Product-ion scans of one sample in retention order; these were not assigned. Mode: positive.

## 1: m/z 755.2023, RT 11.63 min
mass | Intensity
--- | ---
117.0979 | 231
175.1379 | 258
366.2338 | 289
380.2471 | 269
395.2568 | 216
409.2643 | 205
419.2634 | 239
424.2741 | 223
438.2891 | 297
453.2926 | 410
467.3082 | 213
467.8080 | 197
482.3164 | 225
482.8198 | 228
489.3219 | 199
496.3323 | 207
511.3374 | 234
540.3590 | 325
679.4623 | 248
680.4697 | 189
706.1487 | 672
706.4854 | 1000
706.8215 | 686
707.1447 | 299
737.5040 | 194
753.4996 | 208

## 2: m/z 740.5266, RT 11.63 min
mass | Intensity
--- | ---
132.1076 | 880
175.1364 | 337
186.1259 | 402
233.1794 | 318
351.2253 | 315
389.2562 | 315
402.2614 | 312
409.7663 | 318
431.2819 | 416
438.2917 | 475
447.2888 | 299
467.3184 | 391
467.8186 | 467
505.3349 | 454
518.3508 | 293
554.3692 | 304
621.4165 | 489
665.4409 | 312
679.4487 | 410
720.8273 | 1000
721.1592 | 918
721.4960 | 894
722.2230 | 451
723.4853 | 293
736.9996 | 321
737.4997 | 657
738.4995 | 500
738.7744 | 386

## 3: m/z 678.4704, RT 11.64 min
mass | Intensity
--- | ---
175.1362 | 152
380.2497 | 154
396.2443 | 194
431.2852 | 160
438.7914 | 152
493.9861 | 168
497.3151 | 184
504.3237 | 180
507.3338 | 152
519.3403 | 200
555.3637 | 234
592.3839 | 192
612.9097 | 178
613.8875 | 178
642.4207 | 164
663.9415 | 172
674.9530 | 368
675.1993 | 272
675.4579 | 294
676.7866 | 176
676.9618 | 1000

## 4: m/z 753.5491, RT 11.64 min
mass | Intensity
--- | ---
117.0976 | 211
172.1100 | 145
366.2342 | 201
409.2687 | 304
419.2679 | 183
424.2723 | 145
424.7830 | 162
438.2855 | 243
447.2967 | 186
467.3080 | 184
482.3232 | 261
496.3348 | 206
511.3328 | 144
525.3481 | 170
540.3599 | 342
540.8640 | 171
563.3737 | 212
706.1533 | 555
706.4854 | 1000
706.8212 | 622
707.1551 | 339
723.4925 | 143
737.4989 | 176
750.5042 | 424
750.7611 | 297
751.0117 | 248
751.2484 | 152

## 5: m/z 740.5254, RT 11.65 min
mass | Intensity
--- | ---
87.0478 | 308
117.0957 | 364
132.1047 | 379
179.1170 | 370
380.2488 | 537
389.2575 | 297
402.2591 | 459
409.2646 | 430
431.2797 | 375
438.2805 | 417
460.3013 | 315
460.8069 | 297
467.3062 | 685
496.3377 | 430
496.8329 | 346
505.3320 | 339
525.3555 | 339
547.3679 | 359
554.3704 | 328
720.8253 | 1000
721.1554 | 685
721.4937 | 410
736.7435 | 619
736.9841 | 703
737.2413 | 468
737.4983 | 1000
738.5189 | 361
739.0073 | 322

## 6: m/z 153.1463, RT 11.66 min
mass | Intensity
--- | ---
96.0855 | 103
111.0935 | 54
125.1103 | 107
151.1241 | 52
153.1428 | 1000

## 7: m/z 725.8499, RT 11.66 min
mass | Intensity
--- | ---
99.0873 | 20
226.9606 | 29
389.2492 | 25
409.2704 | 33
409.7644 | 21
438.2898 | 27
438.7907 | 29
447.2808 | 19
467.3138 | 34
505.3336 | 21
621.4207 | 24
679.4599 | 28
689.2143 | 22
706.1502 | 841
706.4859 | 1000
706.7590 | 44
706.8184 | 689
707.1542 | 203
707.4822 | 128
707.8307 | 35
711.2165 | 35
722.1609 | 67
722.2252 | 68
722.4765 | 84
722.7357 | 40
722.8317 | 23
722.9810 | 23
723.9947 | 37

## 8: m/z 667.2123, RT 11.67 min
mass | Intensity
--- | ---
158.9670 | 318
176.0697 | 361
226.9516 | 365
410.7643 | 341
438.2905 | 318
455.3022 | 310
504.3245 | 568
525.3435 | 310
533.3444 | 357
591.3931 | 452
652.4269 | 369
663.4371 | 774
663.6930 | 1000
663.9525 | 846
664.1862 | 722
664.3792 | 341
664.4309 | 889
664.6989 | 643
665.4373 | 559

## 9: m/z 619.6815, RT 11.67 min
mass | Intensity
--- | ---
477.9866 | 507
540.0008 | 1000
558.0198 | 372
617.4474 | 908

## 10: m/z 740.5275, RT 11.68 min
mass | Intensity
--- | ---
99.0851 | 337
117.0942 | 598
132.1061 | 479
402.2624 | 445
409.2651 | 438
431.2798 | 546
438.2929 | 453
447.2934 | 338
460.3030 | 643
467.3094 | 424
489.3209 | 505
496.3293 | 584
496.8292 | 426
505.3362 | 362
518.3397 | 408
547.3690 | 354
563.3808 | 431
583.3890 | 455
665.4442 | 427
679.4485 | 630
720.8228 | 447
721.1562 | 384
723.4808 | 406
736.7437 | 639
736.9891 | 881
737.2468 | 1000
737.5043 | 819
738.5072 | 348

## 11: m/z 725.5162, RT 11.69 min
mass | Intensity
--- | ---
380.2463 | 59
389.2559 | 61
409.2649 | 68
438.2927 | 59
447.2991 | 46
467.3123 | 91
496.3336 | 48
505.3396 | 60
525.3573 | 51
525.8566 | 71
563.3765 | 47
621.4146 | 71
679.4666 | 51
681.4587 | 52
706.1495 | 991
706.4857 | 1000
706.8204 | 626
707.1602 | 208
707.4803 | 130
711.2374 | 45
721.8337 | 184
721.9848 | 53
722.1634 | 88
722.2301 | 112
722.4850 | 174
722.7469 | 60
722.9788 | 46
723.4760 | 51

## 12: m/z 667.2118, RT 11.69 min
mass | Intensity
--- | ---
226.9561 | 401
351.2227 | 263
374.2312 | 344
409.7653 | 263
410.2568 | 303
417.2614 | 273
445.2834 | 279
496.3307 | 411
497.3424 | 293
504.3333 | 340
519.3300 | 263
526.3460 | 266
598.3970 | 256
609.3896 | 317
652.6943 | 418
663.2606 | 290
663.4454 | 394
663.6983 | 808
663.9507 | 775
664.1885 | 536
664.4323 | 1000
665.4330 | 839

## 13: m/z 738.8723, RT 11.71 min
mass | Intensity
--- | ---
175.1370 | 140
373.2415 | 158
389.2526 | 221
402.2635 | 149
409.2683 | 184
431.2879 | 321
438.2943 | 182
447.2973 | 180
460.3062 | 225
460.8086 | 147
467.3104 | 238
467.8209 | 162
489.3250 | 296
496.3400 | 224
518.3420 | 167
607.4127 | 157
665.4476 | 186
679.4573 | 208
723.4966 | 184
735.5023 | 338
735.7590 | 144
735.8375 | 283
735.9945 | 193
736.1754 | 140
736.4948 | 647
736.7461 | 1000
736.9974 | 852
737.2427 | 409

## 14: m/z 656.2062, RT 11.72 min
mass | Intensity
--- | ---
99.0848 | 322
569.3784 | 264
641.4308 | 289
652.6942 | 1000
652.9485 | 929
653.1930 | 505
653.4314 | 367
654.5509 | 273

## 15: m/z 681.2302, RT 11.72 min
mass | Intensity
--- | ---
493.9966 | 12
605.4056 | 13
666.9523 | 54
667.1978 | 70
667.4491 | 75
667.9515 | 17
677.3638 | 13
677.4408 | 18
677.7189 | 31
677.8654 | 23
677.9576 | 523
678.2074 | 1000
678.4598 | 679
678.7076 | 544
678.9626 | 260
679.2138 | 81
679.4595 | 125

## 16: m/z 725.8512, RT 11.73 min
mass | Intensity
--- | ---
117.0966 | 346
157.1074 | 193
175.1345 | 165
380.2503 | 201
380.7489 | 155
389.2518 | 224
409.2721 | 346
409.7699 | 174
438.2919 | 368
438.7910 | 261
447.2949 | 268
467.3102 | 338
467.8126 | 206
496.3333 | 355
496.8325 | 228
505.3365 | 216
525.3554 | 418
554.3808 | 225
563.3839 | 155
621.4198 | 229
679.4594 | 273
706.1519 | 1000
706.4879 | 982
706.8212 | 651
707.1412 | 197
722.4952 | 189

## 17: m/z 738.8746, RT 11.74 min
mass | Intensity
--- | ---
117.0954 | 232
373.2414 | 256
380.2501 | 192
402.2617 | 265
409.2732 | 210
431.2782 | 303
433.2787 | 199
438.2923 | 279
460.3074 | 192
467.3155 | 344
489.3270 | 345
496.3336 | 260
518.3427 | 248
525.3534 | 193
554.3760 | 256
576.3969 | 235
583.3958 | 194
621.4184 | 204
665.4487 | 215
679.4587 | 191
735.4977 | 274
735.7473 | 209
735.8353 | 250
736.1694 | 228
736.4976 | 587
736.7417 | 848
736.9975 | 1000
737.2434 | 501

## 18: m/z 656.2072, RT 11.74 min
mass | Intensity
--- | ---
453.2930 | 443
641.4247 | 448
652.6137 | 386
652.6959 | 1000
652.9374 | 786
653.1774 | 486
653.9727 | 610

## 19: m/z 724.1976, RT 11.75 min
mass | Intensity
--- | ---
117.0953 | 302
380.2504 | 435
389.2532 | 342
409.2688 | 394
409.7728 | 360
438.2897 | 536
438.7913 | 348
447.2999 | 574
467.3123 | 667
496.3333 | 744
496.8325 | 354
505.3365 | 339
525.3555 | 395
525.8590 | 323
554.3763 | 424
563.3821 | 408
621.4201 | 535
679.4623 | 553
706.1567 | 718
706.4943 | 444
706.8234 | 311
720.8299 | 772
721.1712 | 987
721.4936 | 1000
721.8388 | 855
722.4960 | 311

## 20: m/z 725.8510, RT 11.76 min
mass | Intensity
--- | ---
117.0962 | 353
186.1280 | 425
313.1999 | 492
351.2316 | 366
380.2468 | 537
380.7516 | 430
389.2524 | 604
409.2700 | 1000
409.7740 | 367
438.2917 | 844
438.7923 | 525
447.2958 | 784
467.3116 | 907
467.8105 | 391
496.3326 | 862
496.8317 | 566
505.3400 | 540
525.3536 | 606
554.3738 | 565
563.3773 | 482
612.9197 | 419
621.4197 | 422
679.4572 | 640
706.1545 | 693
706.4863 | 884
706.8243 | 594

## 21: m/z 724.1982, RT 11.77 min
mass | Intensity
--- | ---
117.0960 | 342
175.1369 | 350
186.1296 | 456
313.2040 | 346
351.2258 | 281
380.2484 | 428
389.2536 | 373
409.2709 | 961
409.7723 | 612
438.2884 | 542
438.7919 | 446
447.2942 | 602
467.3138 | 1000
467.8176 | 377
496.3352 | 633
496.8351 | 380
505.3343 | 594
525.3529 | 574
525.8599 | 542
554.3733 | 625
563.3799 | 402
679.4617 | 446
706.1566 | 345
720.8216 | 306
721.1628 | 619
721.4910 | 649
721.8300 | 317

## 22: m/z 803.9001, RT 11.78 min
mass | Intensity
--- | ---
117.0977 | 373
226.9532 | 399
438.2899 | 377
439.2845 | 366
446.7862 | 312
468.2953 | 355
526.3483 | 388
679.4445 | 413
725.4793 | 359
725.8220 | 1000
726.1664 | 297
740.1431 | 355
740.5134 | 525
740.8444 | 630
741.1796 | 355
754.8585 | 286
755.1793 | 362
802.2542 | 308

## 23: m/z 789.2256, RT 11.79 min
mass | Intensity
--- | ---
165.1080 | 176
226.9572 | 181
373.2469 | 205
417.2652 | 187
447.2973 | 176
475.8159 | 185
554.3726 | 174
562.8737 | 245
706.9924 | 181
725.5027 | 808
725.8402 | 1000
726.1661 | 395
726.2405 | 201
740.1839 | 411
740.5110 | 774
740.8443 | 518
741.1711 | 263
741.5185 | 397
774.5292 | 176
787.2847 | 203

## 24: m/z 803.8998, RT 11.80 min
mass | Intensity
--- | ---
81.0365 | 368
351.2235 | 446
410.2644 | 400
460.3132 | 364
497.3249 | 582
526.8449 | 477
584.8997 | 359
725.4942 | 659
725.8337 | 1000
726.1696 | 582
726.5033 | 546
726.8474 | 705
740.1741 | 910
740.5018 | 728
740.8468 | 432
741.1831 | 364
774.2031 | 696

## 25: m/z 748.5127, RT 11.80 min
mass | Intensity
--- | ---
525.8541 | 17
724.6118 | 13
725.1061 | 16
725.3918 | 31
725.5004 | 921
725.5931 | 18
725.7366 | 30
725.8347 | 1000
725.9942 | 26
726.1700 | 729
726.5032 | 306
726.8384 | 184
727.1685 | 67
729.0025 | 12
729.2551 | 13
744.8484 | 27
745.1888 | 22
745.5053 | 52
745.8296 | 16
746.1678 | 25
746.5117 | 31
748.5114 | 21

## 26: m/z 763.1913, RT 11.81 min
mass | Intensity
--- | ---
117.0971 | 30
132.1065 | 48
216.9309 | 33
725.4984 | 59
725.8365 | 73
726.1710 | 48
740.0563 | 40
740.1749 | 729
740.5106 | 1000
740.7552 | 38
740.8469 | 788
740.9910 | 23
741.1788 | 414
741.5096 | 99
741.8520 | 39
742.1783 | 25
759.5299 | 40
759.8574 | 70
760.1882 | 50
760.5277 | 75
761.5186 | 37

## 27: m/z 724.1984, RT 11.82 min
mass | Intensity
--- | ---
117.0965 | 357
380.2489 | 604
389.2541 | 574
409.2716 | 922
409.7713 | 464
437.2806 | 302
438.2938 | 935
438.7952 | 544
439.2972 | 308
447.2973 | 679
467.3126 | 893
467.8156 | 566
496.3335 | 764
496.8383 | 512
505.3363 | 502
525.3544 | 1000
525.8569 | 282
554.3768 | 732
554.8807 | 290
563.3743 | 599
612.4216 | 304
621.4191 | 699
679.4587 | 734
721.1710 | 388

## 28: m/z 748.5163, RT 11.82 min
mass | Intensity
--- | ---
226.9575 | 17
597.4069 | 14
707.1569 | 16
714.9808 | 13
725.3896 | 16
725.5018 | 956
725.6252 | 23
725.8364 | 1000
725.9541 | 13
726.0618 | 16
726.1698 | 867
726.5055 | 381
726.8375 | 131
727.1674 | 47
727.5174 | 28
728.7482 | 16
744.8475 | 26
745.1791 | 28
745.5060 | 24
745.8415 | 42
746.1616 | 19
746.4886 | 15
748.5054 | 19

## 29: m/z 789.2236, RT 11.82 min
mass | Intensity
--- | ---
389.2553 | 164
409.2725 | 184
447.2866 | 258
463.2847 | 197
467.3147 | 258
475.3104 | 312
489.3310 | 170
504.3314 | 305
525.3589 | 172
540.3594 | 211
554.3862 | 293
621.4231 | 244
725.4993 | 570
725.8357 | 1000
726.1722 | 389
726.8365 | 172
737.4928 | 170
740.1801 | 914
740.5129 | 672
740.8517 | 301
741.1737 | 348
774.5374 | 158
787.0231 | 186
787.2745 | 160
787.5530 | 164

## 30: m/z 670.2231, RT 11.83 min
mass | Intensity
--- | ---
655.9417 | 29
656.1928 | 34
656.4346 | 23
666.2092 | 14
666.7131 | 60
666.9479 | 435
667.0683 | 18
667.1991 | 1000
667.3086 | 22
667.4502 | 642
667.7026 | 435
667.7968 | 29
667.8857 | 16
667.9525 | 187
668.1245 | 13
668.2003 | 74
668.4559 | 31

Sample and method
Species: Mus musculus
Instrument: impact
Study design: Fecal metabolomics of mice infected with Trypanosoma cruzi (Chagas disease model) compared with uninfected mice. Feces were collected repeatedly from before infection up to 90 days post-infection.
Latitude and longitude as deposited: 32.84 N, 117.26 W
Treatment: Trypanosoma cruzi infection (CL+Luc)
Time: day 24 post-infection
Method: LC-MS C18 positive ESI, maXis Impact
Extract: 50% methanol
Material: feces
Health: Chagas disease (infected)
Infection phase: post
Keywords: Chagas, fecal, Trypanosoma cruzi
